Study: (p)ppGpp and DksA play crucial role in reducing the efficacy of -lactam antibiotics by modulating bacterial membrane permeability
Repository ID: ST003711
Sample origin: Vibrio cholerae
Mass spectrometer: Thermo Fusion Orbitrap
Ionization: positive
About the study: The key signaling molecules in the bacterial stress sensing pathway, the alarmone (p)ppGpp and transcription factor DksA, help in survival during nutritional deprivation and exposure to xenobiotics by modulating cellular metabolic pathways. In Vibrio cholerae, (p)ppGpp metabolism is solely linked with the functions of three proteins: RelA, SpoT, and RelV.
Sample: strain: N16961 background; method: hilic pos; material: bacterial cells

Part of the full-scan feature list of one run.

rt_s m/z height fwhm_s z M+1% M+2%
258 201.1233 9.9e3 18 - - -
258 318.1911 9.5e3 97 - - -
258 561.8053 8.8e3 18 - - -
258 511.5749 8.5e3 43 - - -
258 571.5308 7.2e3 25 - - -
258 200.1839 6.8e3 9 - - -
258 694.3743 6.5e3 32 - - -
260 114.8939 5.9e4 57 - - -
260 186.8283 3.3e4 55 - - -
260 297.0582 2.8e4 140 - - -
260 439.6397 1.0e4 39 - - -
260 302.7456 7.1e3 44 - - -
260 306.2429 6.7e3 87 - - -
260 302.3054 6.4e3 18 - - -
262 470.5792 3.0e4 46 - - -
262 394.6493 2.8e4 46 - - -
262 412.6206 2.8e4 46 - - -
262 202.1438 2.8e4 23 - - -
262 188.8253 2.2e4 55 - - -
262 263.1391 1.5e4 16 - - -
262 361.7124 1.5e4 44 - - -
262 340.6855 1.5e4 48 - - -
262 347.7357 1.4e4 46 - - -
262 248.7813 1.3e4 50 - - -
262 378.6753 1.2e4 43 - - -
262 437.6423 1.2e4 41 - - -
262 271.8059 1.1e4 48 - - -
262 421.6683 9.9e3 48 - - -
262 692.3770 9.8e3 41 - - -
262 497.5982 8.8e3 50 - - -
262 513.5723 8.8e3 43 - - -
262 474.5740 8.4e3 44 - - -
262 526.5405 8.2e3 39 - - -
262 409.2716 6.7e3 12 - - -
262 317.1821 6.5e3 18 - - -
262 221.1384 6.3e3 16 - - -
262 104.9924 6.2e3 32 - - -
262 493.6036 6.0e3 28 - - -
262 304.3000 6.0e3 35 - - -
264 260.7609 6.1e4 50 - - -
264 338.6880 4.4e4 48 - - -
264 94.0653 3.5e4 360 - - -
264 264.7554 3.0e4 51 - - -
264 96.9219 2.7e4 59 - - -
264 484.5559 2.5e4 43 - - -
264 560.4855 1.5e4 25 - - -
264 452.6078 1.3e4 44 - - -
264 546.5091 1.2e4 41 - - -
264 482.5587 1.2e4 27 - - -
264 375.8866 1.1e4 21 - - -
264 528.5378 1.0e4 43 - - -
264 562.4831 1.0e4 28 - - -
264 602.4705 8.3e3 21 - - -
264 569.5336 8.2e3 35 - - -
264 634.4182 7.8e3 43 - - -
264 456.6026 7.2e3 46 - - -
264 291.7747 6.8e3 41 - - -
264 419.6711 6.6e3 32 - - -
264 334.3033 6.3e3 58 - - -
265 410.6233 3.2e4 46 - - -
265 468.5819 2.9e4 46 - - -
265 315.9306 2.4e4 21 - - -
265 486.5532 2.2e4 43 - - -
265 472.5765 1.9e4 48 - - -
265 408.6260 1.7e4 48 - - -
265 544.5118 1.7e4 41 - - -
265 414.6180 1.6e4 48 - - -
265 392.6519 1.6e4 43 - - -
265 454.6051 1.5e4 41 - - -
265 542.5144 1.4e4 41 - - -
265 398.6440 1.2e4 44 - - -
265 490.5480 9.7e3 35 - - -
265 324.7114 8.8e3 50 - - -
265 391.8606 8.7e3 18 - - -
265 423.6658 7.9e3 37 - - -
265 564.4804 7.5e3 23 - - -
265 509.2356 7.0e3 7 - - -
265 600.4727 6.9e3 12 - - -
265 376.6782 6.8e3 32 - - -
265 178.1339 6.7e3 11 - - -
265 525.2809 6.6e3 34 - - -
265 301.9540 6.4e3 16 - - -
265 139.1482 6.3e3 14 - - -
265 329.1726 6.1e3 30 - - -
265 530.5352 6.1e3 11 - - -
267 336.6906 6.5e4 51 - - -
267 334.6934 4.2e4 51 - - -
267 402.2123 2.5e4 12 - - -
267 299.9567 1.9e4 23 - - -
267 468.0087 1.5e4 20 - - -
267 488.5505 1.4e4 43 - - -
267 466.5846 1.3e4 43 - - -
267 558.4884 1.3e4 37 - - -
267 618.4443 1.1e4 39 - - -
267 620.4417 1.1e4 30 - - -
267 98.9190 1.1e4 62 - - -
267 389.8632 1.1e4 20 - - -
267 636.4158 1.1e4 23 - - -
267 380.6725 9.9e3 46 - - -
267 435.6450 9.9e3 39 - - -
